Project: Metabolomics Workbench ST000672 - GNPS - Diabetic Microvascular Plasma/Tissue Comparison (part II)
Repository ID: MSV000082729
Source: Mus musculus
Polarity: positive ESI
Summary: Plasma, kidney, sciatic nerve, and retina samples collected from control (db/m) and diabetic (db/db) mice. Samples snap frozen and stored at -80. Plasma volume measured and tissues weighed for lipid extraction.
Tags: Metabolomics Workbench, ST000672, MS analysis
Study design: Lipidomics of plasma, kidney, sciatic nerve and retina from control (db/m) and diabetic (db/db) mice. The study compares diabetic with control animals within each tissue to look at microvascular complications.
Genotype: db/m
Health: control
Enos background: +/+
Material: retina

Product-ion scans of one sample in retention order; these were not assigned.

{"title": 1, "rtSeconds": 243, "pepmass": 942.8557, "x": [552.4125, 807.3412, 885.3635, 904.3386, 904.8396, 912.8130, 934.3347, 934.3638, 942.8613], "rel_int": [58, 31, 456, 1000, 87, 31, 38, 33, 792]}

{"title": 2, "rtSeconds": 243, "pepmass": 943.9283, "x": [59.0638, 689.2370, 807.3145, 885.3607, 886.3662, 887.3671, 902.3927, 903.3840, 903.4297, 904.3381, 904.8439, 905.3401, 905.8586, 943.9255], "rel_int": [94, 41, 40, 1000, 455, 66, 61, 77, 35, 58, 129, 574, 37, 156]}

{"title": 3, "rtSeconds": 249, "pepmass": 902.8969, "x": [689.2422, 767.2849, 768.2919, 807.3195, 808.3234, 885.3662, 886.3696], "rel_int": [36, 103, 39, 63, 32, 1000, 810]}

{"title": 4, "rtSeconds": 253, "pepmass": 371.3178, "x": [59.0624, 71.0877, 88.1139, 101.0592, 111.0471, 129.0574, 147.0663, 259.1958, 288.1142, 312.2969, 312.3186, 354.2102, 354.3443, 354.3523], "rel_int": [460, 219, 128, 385, 360, 1000, 582, 258, 186, 193, 145, 257, 154, 257]}

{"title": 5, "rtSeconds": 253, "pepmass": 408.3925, "x": [113.1319, 149.0231, 167.0336, 261.1477, 279.1581, 391.2842], "rel_int": [31, 1000, 147, 31, 89, 509]}

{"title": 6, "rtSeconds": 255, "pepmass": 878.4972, "x": [693.4855, 878.4914], "rel_int": [1000, 1000]}

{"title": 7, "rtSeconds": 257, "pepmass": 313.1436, "x": [91.0551, 149.0231, 205.0842, 271.1225, 313.1429], "rel_int": [786, 1000, 302, 31, 542]}

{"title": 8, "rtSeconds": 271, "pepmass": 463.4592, "x": [58.0687, 59.0653, 123.1161, 179.0065, 248.0698, 307.2995, 324.3279, 380.2039, 390.3729, 428.2513, 428.2984, 445.3692, 446.4286, 463.4608], "rel_int": [11, 14, 32, 8, 14, 19, 13, 8, 124, 182, 21, 25, 52, 1000]}

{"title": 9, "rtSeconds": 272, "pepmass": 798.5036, "x": [149.0241, 167.0336, 184.0733, 261.1493, 279.1594, 391.2846, 408.3112, 780.5459, 798.5050], "rel_int": [187, 47, 103, 32, 81, 1000, 32, 38, 626]}

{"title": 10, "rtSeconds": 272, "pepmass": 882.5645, "x": [695.5021, 696.5063, 697.5079], "rel_int": [157, 277, 1000]}

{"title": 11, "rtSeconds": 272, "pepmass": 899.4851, "x": [184.0749, 503.1848, 504.1791, 622.4727, 695.5015, 696.4932, 697.4860, 697.5174, 831.4189, 880.4955, 880.5186, 881.5596, 882.5440, 899.4849], "rel_int": [49, 480, 43, 77, 662, 41, 77, 60, 184, 81, 53, 85, 32, 1000]}

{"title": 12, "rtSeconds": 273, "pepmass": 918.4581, "x": [223.9718, 503.1861, 733.4549, 831.4225, 918.4625], "rel_int": [20, 379, 21, 168, 1000]}

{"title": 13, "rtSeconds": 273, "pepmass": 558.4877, "x": [121.1032, 131.0889, 133.1016, 135.1189, 145.1017, 173.1342, 187.1495, 215.1833, 373.2366, 441.3791, 505.4348, 523.4468, 541.4564, 558.4882], "rel_int": [49, 45, 41, 66, 55, 49, 39, 54, 42, 40, 57, 1000, 239, 764]}

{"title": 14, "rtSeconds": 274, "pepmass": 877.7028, "x": [184.0717, 263.0511, 598.4692, 598.4868, 598.5255, 599.4796, 600.5054, 719.4854, 760.5895, 819.5661, 857.4896, 859.4891, 859.6070, 860.5259], "rel_int": [254, 414, 375, 375, 375, 250, 1000, 137, 563, 438, 299, 449, 748, 599]}

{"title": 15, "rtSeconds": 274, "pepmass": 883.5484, "x": [696.5057, 697.5084, 698.5123], "rel_int": [273, 262, 1000]}

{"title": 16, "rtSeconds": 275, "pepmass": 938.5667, "x": [59.0633, 184.0784, 547.5068, 548.4871, 695.5010, 696.5081, 880.4454, 880.5102, 880.5737, 880.5999, 935.6011, 938.5637], "rel_int": [12, 7, 10, 8, 188, 7, 8, 118, 10, 14, 11, 1000]}

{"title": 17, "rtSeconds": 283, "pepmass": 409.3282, "x": [57.0732, 71.0886, 149.0226, 150.0270, 167.0339, 168.0378, 279.1558, 280.1647, 392.2895, 409.3328], "rel_int": [32, 45, 1000, 450, 142, 73, 36, 97, 689, 147]}

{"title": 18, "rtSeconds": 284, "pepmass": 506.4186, "x": [88.1136, 123.1181, 124.1209, 366.3319, 367.3401, 432.3839, 433.3864, 504.8556, 506.4197], "rel_int": [959, 131, 62, 56, 173, 158, 1000, 85, 880]}

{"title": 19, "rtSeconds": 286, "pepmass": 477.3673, "x": [59.0637, 59.0908, 84.0859, 88.1132, 123.1190, 167.0348, 250.1780, 321.3102, 363.2921, 394.2193, 404.3888, 459.4194, 477.3693], "rel_int": [384, 19, 16, 15, 17, 15, 13, 20, 29, 17, 40, 14, 1000]}

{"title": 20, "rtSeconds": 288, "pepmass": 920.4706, "x": [503.1833, 504.1921, 505.2015, 833.4391, 920.4734], "rel_int": [45, 20, 590, 245, 1000]}

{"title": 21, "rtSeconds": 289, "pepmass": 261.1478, "x": [98.9756, 99.9798, 140.0027, 141.0024, 141.0393, 158.9943, 159.0343, 159.9988, 160.0353, 160.0541, 201.0189, 201.0721, 201.0966, 219.0666], "rel_int": [1000, 304, 386, 164, 131, 267, 372, 117, 161, 70, 78, 327, 118, 82]}

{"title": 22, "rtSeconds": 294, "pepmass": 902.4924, "x": [207.9980, 503.4638, 623.5093, 624.5053, 625.5036, 695.4871, 695.5078, 697.5124, 717.4847, 807.3093, 815.4496, 885.3600, 885.5469, 902.4904], "rel_int": [35, 12, 25, 38, 112, 15, 16, 17, 146, 21, 53, 172, 38, 1000]}

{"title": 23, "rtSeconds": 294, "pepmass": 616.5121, "x": [59.0661, 128.0780, 283.0179, 413.2715, 432.8939, 439.3652, 503.4526, 556.8812, 558.4665, 565.3685, 598.4468, 599.4537, 599.4641, 616.5148], "rel_int": [29, 6, 8, 10, 8, 13, 104, 6, 23, 10, 6, 22, 15, 1000]}

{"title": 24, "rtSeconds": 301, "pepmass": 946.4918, "x": [223.9706, 503.1878, 531.2173, 723.5380, 761.4879, 859.4535, 901.3442, 946.4898], "rel_int": [16, 22, 436, 13, 17, 180, 28, 1000]}

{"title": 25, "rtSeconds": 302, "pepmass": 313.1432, "x": [91.0551, 102.1284, 121.0249, 123.0847, 149.0220, 171.0927, 205.0855, 212.1282, 239.0798, 254.1440, 296.1924, 313.1442], "rel_int": [833, 30, 101, 33, 1000, 59, 352, 88, 35, 36, 188, 403]}

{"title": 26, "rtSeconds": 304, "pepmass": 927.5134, "x": [531.2264, 649.4997, 649.5223, 650.5206, 723.5312, 910.5593], "rel_int": [47, 48, 121, 1000, 106, 236]}

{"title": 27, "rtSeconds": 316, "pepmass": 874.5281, "x": [669.4808, 691.4684, 787.4614, 811.7006, 815.4568, 871.7462, 874.5347], "rel_int": [8, 144, 10, 6, 122, 7, 1000]}

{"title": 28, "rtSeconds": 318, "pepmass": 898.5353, "x": [483.2209, 670.4850, 693.4661, 699.5251, 715.4656, 723.5343, 811.4279, 811.4764, 811.5137, 839.4630, 898.5319], "rel_int": [9, 8, 8, 10, 136, 9, 5, 12, 12, 121, 1000]}

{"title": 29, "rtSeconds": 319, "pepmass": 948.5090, "x": [503.1863, 533.2327, 861.4758, 948.5048], "rel_int": [21, 571, 225, 1000]}

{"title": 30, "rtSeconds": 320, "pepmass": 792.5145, "x": [119.0853, 184.0712, 310.2713, 385.2741, 408.2582, 552.2686, 575.5050, 602.5040, 603.5284, 607.4899, 607.5184, 651.5258, 734.5649, 792.5094], "rel_int": [12, 19, 80, 354, 35, 25, 27, 17, 33, 17, 25, 34, 122, 1000]}

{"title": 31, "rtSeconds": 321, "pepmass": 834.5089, "x": [184.0721, 649.5176, 693.4852, 834.5089], "rel_int": [22, 437, 598, 1000]}

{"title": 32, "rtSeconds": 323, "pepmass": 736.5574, "x": [184.0733, 311.2572, 595.4708, 678.5045], "rel_int": [98, 78, 1000, 335]}

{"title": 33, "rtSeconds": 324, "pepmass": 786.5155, "x": [601.5175, 645.4859, 728.5182, 786.5118], "rel_int": [509, 739, 42, 1000]}

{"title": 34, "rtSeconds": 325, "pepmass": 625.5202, "x": [59.0635, 93.0692, 105.0722, 107.0870, 119.0872, 235.1422, 339.2771, 341.3005, 395.3184, 413.2735, 531.4606, 531.4818, 531.5029, 625.5147], "rel_int": [6, 6, 6, 6, 6, 9, 8, 115, 9, 12, 7, 10, 7, 1000]}

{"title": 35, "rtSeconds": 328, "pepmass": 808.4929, "x": [184.0723, 548.5428, 623.4965, 649.5012, 649.5269, 667.4651, 667.5038, 710.6008, 726.5063, 728.5977, 765.4461, 790.5354, 791.5543, 808.4891], "rel_int": [41, 19, 126, 14, 31, 122, 15, 71, 20, 15, 53, 43, 15, 1000]}

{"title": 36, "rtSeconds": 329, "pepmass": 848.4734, "x": [184.0722, 341.1759, 459.1987, 477.1675, 649.5048, 663.5363, 693.5095, 761.4355, 761.5961, 790.5257, 790.5714, 830.6015, 845.8187, 848.4827], "rel_int": [130, 189, 42, 68, 63, 649, 95, 1000, 45, 37, 92, 38, 38, 221]}

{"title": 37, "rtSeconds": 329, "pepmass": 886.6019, "x": [701.5478, 801.5146, 828.5497], "rel_int": [1000, 31, 299]}

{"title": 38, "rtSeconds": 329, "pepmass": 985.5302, "x": [717.4852, 841.4760, 900.5399, 985.5213], "rel_int": [116, 68, 630, 1000]}

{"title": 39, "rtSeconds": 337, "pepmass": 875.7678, "x": [184.0740, 185.0744, 368.2075, 503.2057, 690.5518, 690.6411, 734.4542, 854.5206, 854.5668, 855.5547, 855.5757, 855.6090, 856.5559], "rel_int": [512, 126, 228, 282, 35, 191, 72, 77, 1000, 561, 232, 77, 194]}

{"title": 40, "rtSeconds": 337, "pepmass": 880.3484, "x": [124.9998, 184.0732, 185.0761, 186.0778, 877.7559], "rel_int": [49, 1000, 298, 92, 96]}

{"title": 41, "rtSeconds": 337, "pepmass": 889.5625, "x": [184.0730, 717.4853, 841.4769, 878.5655, 879.5695, 880.5715, 881.5754, 882.5791, 889.5585], "rel_int": [109, 119, 126, 1000, 139, 230, 169, 105, 170]}

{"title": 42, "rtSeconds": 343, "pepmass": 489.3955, "x": [131.0884, 137.0990, 149.0947, 151.0772, 165.0909, 175.1395, 177.0928, 345.2765, 359.3043, 401.3793, 429.3719, 429.4052, 489.3902], "rel_int": [51, 86, 58, 17, 102, 19, 101, 18, 27, 71, 579, 20, 1000]}

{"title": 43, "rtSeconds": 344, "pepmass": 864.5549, "x": [184.0732, 521.5124, 522.5176, 651.5352, 652.5378, 679.5593, 695.5032, 696.5041, 723.5225, 806.5659, 846.6205, 847.5622, 864.5596], "rel_int": [16, 16, 19, 164, 42, 95, 438, 20, 31, 99, 46, 47, 1000]}

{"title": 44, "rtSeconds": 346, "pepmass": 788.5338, "x": [184.0728, 603.5330, 647.5002, 730.5292, 788.5254], "rel_int": [40, 768, 952, 92, 1000]}

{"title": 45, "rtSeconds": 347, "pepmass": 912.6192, "x": [184.0729, 727.5619, 854.5669], "rel_int": [80, 344, 1000]}

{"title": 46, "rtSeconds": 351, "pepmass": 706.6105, "x": [184.0733, 185.0766, 186.0785, 187.0808, 577.5184, 688.5715], "rel_int": [1000, 328, 255, 37, 64, 41]}

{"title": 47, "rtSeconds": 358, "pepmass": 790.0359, "x": [184.0730, 604.5366, 647.5018, 648.5057, 649.5103, 653.5452, 790.0325], "rel_int": [43, 122, 82, 1000, 313, 45, 218]}

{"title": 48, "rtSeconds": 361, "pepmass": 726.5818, "x": [299.2578, 542.4899, 543.4943, 585.4876, 666.4799, 667.4860], "rel_int": [30, 107, 561, 419, 109, 1000]}

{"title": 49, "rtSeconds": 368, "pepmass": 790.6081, "x": [184.0723, 605.5465, 649.5174, 732.5498], "rel_int": [55, 30, 1000, 265]}

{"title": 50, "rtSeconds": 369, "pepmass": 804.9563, "x": [184.0727, 367.1924, 621.4981, 623.5051, 624.5032, 657.2813, 663.5181, 717.5910, 759.4159, 759.4384, 760.4270, 783.5770, 784.5632, 802.4566], "rel_int": [1000, 242, 95, 262, 140, 89, 153, 322, 120, 98, 187, 95, 164, 175]}

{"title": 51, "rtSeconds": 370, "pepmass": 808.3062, "x": [124.9999, 184.0729, 185.0756, 186.0773, 805.9883], "rel_int": [62, 1000, 357, 122, 88]}

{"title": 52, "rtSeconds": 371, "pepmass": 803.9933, "x": [184.0733, 185.0706, 367.1945, 618.5298, 623.5067, 661.5200, 662.5178, 759.4396, 782.5580, 782.5888, 783.5657, 783.6287, 784.5380, 784.5746], "rel_int": [483, 85, 34, 74, 35, 101, 810, 49, 441, 249, 1000, 99, 50, 352]}

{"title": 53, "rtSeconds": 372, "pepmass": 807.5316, "x": [86.0981, 125.0002, 184.0728, 184.8572, 184.9614, 185.0748, 496.3381, 497.3419, 804.9948], "rel_int": [43, 107, 1000, 45, 52, 330, 32, 35, 221]}

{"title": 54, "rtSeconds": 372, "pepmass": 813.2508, "x": [341.3050, 342.3115, 627.5363, 628.5338, 807.5626], "rel_int": [66, 33, 173, 1000, 88]}

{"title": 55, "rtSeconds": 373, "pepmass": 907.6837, "x": [184.0733, 185.0760, 623.4979, 764.5224, 806.5656, 807.5701, 808.5697], "rel_int": [483, 41, 37, 33, 1000, 56, 36]}

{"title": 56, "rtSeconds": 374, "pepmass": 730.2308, "x": [184.0734, 185.0782], "rel_int": [1000, 111]}

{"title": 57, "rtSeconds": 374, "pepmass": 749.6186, "x": [184.0728, 359.2612, 360.2590, 361.2704, 362.2811, 388.2657, 389.2605, 390.2771, 485.2821, 551.5114, 608.5081, 608.5425, 749.6134], "rel_int": [301, 22, 22, 26, 32, 26, 23, 20, 12, 10, 75, 12, 1000]}

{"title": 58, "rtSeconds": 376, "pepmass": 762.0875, "x": [184.0736, 185.0755, 186.0776, 187.0808, 576.4879, 578.4845, 621.4698, 623.4986, 717.5970, 759.1350], "rel_int": [1000, 284, 212, 70, 38, 43, 114, 49, 42, 65]}

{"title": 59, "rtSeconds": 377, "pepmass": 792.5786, "x": [606.5528, 607.5547, 623.5005, 649.5174, 650.5192, 651.5234], "rel_int": [39, 190, 128, 81, 166, 1000]}

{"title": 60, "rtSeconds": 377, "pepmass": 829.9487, "x": [184.0728, 551.3321, 645.4835, 646.4874, 647.4874, 754.5299, 770.4701, 771.4614, 804.5425, 806.5478, 807.5550, 807.5839, 808.5576, 809.5832], "rel_int": [148, 52, 47, 1000, 63, 54, 712, 55, 105, 66, 100, 75, 214, 146]}

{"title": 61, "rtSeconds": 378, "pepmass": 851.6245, "x": [623.4995, 652.5403, 666.5542, 764.5186, 851.6138], "rel_int": [973, 37, 140, 1000, 996]}

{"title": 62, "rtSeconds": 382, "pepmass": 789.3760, "x": [184.0730, 185.0765, 478.3232, 502.3236, 603.5407, 604.5375, 606.5159, 648.5112, 649.5185, 661.4193, 706.5316, 731.6115, 746.4515, 784.5903], "rel_int": [644, 88, 131, 76, 61, 1000, 59, 647, 913, 89, 57, 58, 99, 122]}

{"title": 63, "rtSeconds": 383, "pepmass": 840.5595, "x": [184.0736, 655.5651, 699.5329, 782.5689, 840.5646], "rel_int": [44, 1000, 581, 440, 984]}

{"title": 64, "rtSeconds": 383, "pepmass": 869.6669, "x": [184.0727, 726.5518, 727.5536, 728.5588, 782.5682, 811.5953], "rel_int": [103, 87, 96, 695, 1000, 102]}

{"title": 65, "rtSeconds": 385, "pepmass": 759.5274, "x": [125.0001, 184.0733, 185.0759, 757.1497], "rel_int": [75, 1000, 391, 123]}

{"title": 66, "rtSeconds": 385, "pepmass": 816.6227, "x": [184.0734, 631.5626, 675.5328, 758.5695], "rel_int": [50, 46, 1000, 375]}

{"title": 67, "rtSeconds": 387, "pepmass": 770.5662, "x": [184.0740, 340.2932, 341.2956, 626.5233, 627.5252, 628.5256, 629.5351, 727.4628], "rel_int": [121, 30, 36, 47, 307, 233, 1000, 123]}

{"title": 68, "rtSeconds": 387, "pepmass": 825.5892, "x": [184.0725, 547.5148, 601.5110, 625.5192, 626.5248, 640.5734, 652.5363, 724.5270, 743.5329, 766.5271, 766.5639, 767.5442, 808.5782, 808.6132], "rel_int": [508, 255, 286, 803, 824, 148, 281, 159, 221, 543, 133, 1000, 520, 359]}

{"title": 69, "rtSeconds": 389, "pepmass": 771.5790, "x": [184.0742, 602.5117, 625.5142, 628.5181, 629.5430, 630.4892, 630.5502, 648.4966, 728.4650, 734.5652, 735.5612, 758.5578, 759.5678, 766.5353], "rel_int": [125, 54, 209, 71, 51, 203, 1000, 59, 638, 55, 44, 119, 65, 57]}

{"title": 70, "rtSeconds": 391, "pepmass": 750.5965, "x": [184.0723, 267.2875, 364.2602, 365.2644, 366.2664, 385.2725, 386.2766, 387.2799, 509.2816, 510.2858, 607.5060, 608.5106, 609.5179, 732.5211], "rel_int": [48, 37, 361, 457, 238, 528, 1000, 794, 68, 78, 40, 72, 966, 91]}

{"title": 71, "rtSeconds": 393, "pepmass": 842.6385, "x": [184.0732, 657.5737, 701.5486, 783.4905, 784.5818], "rel_int": [108, 63, 312, 40, 1000]}

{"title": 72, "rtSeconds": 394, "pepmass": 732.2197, "x": [124.9996, 184.0727, 185.0755, 714.5955, 730.2656], "rel_int": [48, 1000, 185, 63, 36]}

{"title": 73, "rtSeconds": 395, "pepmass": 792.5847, "x": [184.0731, 651.5332, 734.5687, 792.5804], "rel_int": [195, 432, 374, 1000]}

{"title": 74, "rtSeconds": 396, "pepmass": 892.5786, "x": [751.5640, 834.5994, 892.5859], "rel_int": [893, 224, 1000]}

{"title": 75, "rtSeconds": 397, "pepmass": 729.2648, "x": [184.0735, 264.2682, 265.2703, 363.2722, 531.5474, 548.5455, 549.5319, 549.5627, 587.5315, 706.5138, 706.5352, 710.5796, 711.5823, 711.6052], "rel_int": [1000, 211, 89, 62, 123, 112, 149, 107, 60, 76, 116, 109, 204, 408]}

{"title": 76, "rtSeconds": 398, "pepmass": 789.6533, "x": [184.0729, 185.0751, 186.0754, 604.5430, 606.4869, 648.5065, 649.5037, 729.4830, 730.4867, 731.5971, 731.6467, 734.5776, 756.5247, 787.0889], "rel_int": [1000, 95, 75, 291, 144, 262, 72, 67, 394, 914, 131, 54, 57, 88]}

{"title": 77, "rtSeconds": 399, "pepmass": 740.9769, "x": [186.0778, 478.3350, 478.3489, 479.3419, 551.5018, 599.4881, 599.5215, 625.5178, 681.5147, 719.5032, 734.5738, 736.5444, 736.5647, 736.5932], "rel_int": [139, 128, 191, 256, 479, 1000, 535, 219, 228, 235, 988, 158, 741, 317]}

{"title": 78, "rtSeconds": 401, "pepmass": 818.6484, "x": [184.0727, 677.5469, 734.5691, 735.5715, 760.5770], "rel_int": [590, 722, 90, 498, 1000]}

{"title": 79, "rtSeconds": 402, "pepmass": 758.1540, "x": [184.0735, 185.0763, 734.5670, 756.5495], "rel_int": [1000, 40, 54, 56]}

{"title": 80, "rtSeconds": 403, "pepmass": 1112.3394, "x": [184.0726, 697.4712, 697.5032, 734.5696, 734.6059, 756.5493, 756.6107, 757.5541, 1112.3325], "rel_int": [94, 42, 54, 807, 124, 1000, 44, 34, 661]}

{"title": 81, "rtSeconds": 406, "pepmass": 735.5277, "x": [124.9999, 184.0731, 185.0757, 733.2240], "rel_int": [66, 1000, 373, 99]}

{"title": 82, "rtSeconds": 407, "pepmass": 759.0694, "x": [125.0020, 184.0730, 185.0759, 599.5046, 734.5706, 735.5717, 756.5499, 757.5571, 759.0651], "rel_int": [44, 1000, 61, 31, 93, 92, 114, 109, 47]}

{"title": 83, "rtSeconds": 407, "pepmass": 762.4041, "x": [125.0002, 184.0733, 185.0761, 186.0777, 760.1567], "rel_int": [57, 1000, 458, 213, 103]}

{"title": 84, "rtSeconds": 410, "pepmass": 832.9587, "x": [184.0737, 367.1969, 503.1932, 506.3532, 649.5186, 651.5295, 652.5139, 652.5695, 787.4298, 787.4667, 788.4384, 788.4694, 811.5220, 830.4805], "rel_int": [1000, 296, 77, 122, 104, 260, 101, 63, 69, 232, 191, 170, 119, 118]}

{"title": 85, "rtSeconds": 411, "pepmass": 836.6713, "x": [125.0003, 184.0733, 185.0760, 186.0780, 651.5292, 833.9320], "rel_int": [70, 1000, 492, 224, 36, 163]}

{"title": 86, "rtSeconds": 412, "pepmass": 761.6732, "x": [125.0000, 184.0731, 185.0755, 759.1573], "rel_int": [83, 1000, 408, 123]}

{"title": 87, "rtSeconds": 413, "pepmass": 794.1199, "x": [651.5335, 652.5355, 653.5409], "rel_int": [119, 1000, 357]}

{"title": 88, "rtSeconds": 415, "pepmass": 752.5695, "x": [359.2567, 360.2614, 361.2644, 363.2878, 364.2595, 389.3038, 390.2786, 392.2930, 393.2952, 394.2974, 610.5297, 611.5351, 734.5362], "rel_int": [195, 347, 237, 111, 33, 84, 57, 163, 254, 122, 50, 1000, 47]}

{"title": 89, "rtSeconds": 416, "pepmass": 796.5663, "x": [627.5355, 653.5388, 654.5432, 655.5499, 796.5699], "rel_int": [38, 206, 191, 788, 1000]}

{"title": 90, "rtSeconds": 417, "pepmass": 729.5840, "x": [184.0733, 339.2762, 341.2933, 363.2980, 364.2921, 365.2649, 365.2968, 366.2643, 366.2991, 484.3817, 523.4795, 586.5289, 588.5320, 694.5646], "rel_int": [971, 136, 175, 176, 712, 410, 681, 141, 438, 139, 193, 102, 1000, 139]}

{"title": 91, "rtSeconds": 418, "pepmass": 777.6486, "x": [184.0738, 364.2625, 365.2638, 385.2737, 386.2771, 392.2935, 393.2953, 413.3031, 414.3080, 635.5367, 636.5424, 759.5522, 768.5464, 769.5562], "rel_int": [883, 364, 254, 706, 867, 425, 343, 515, 813, 89, 1000, 115, 109, 121]}
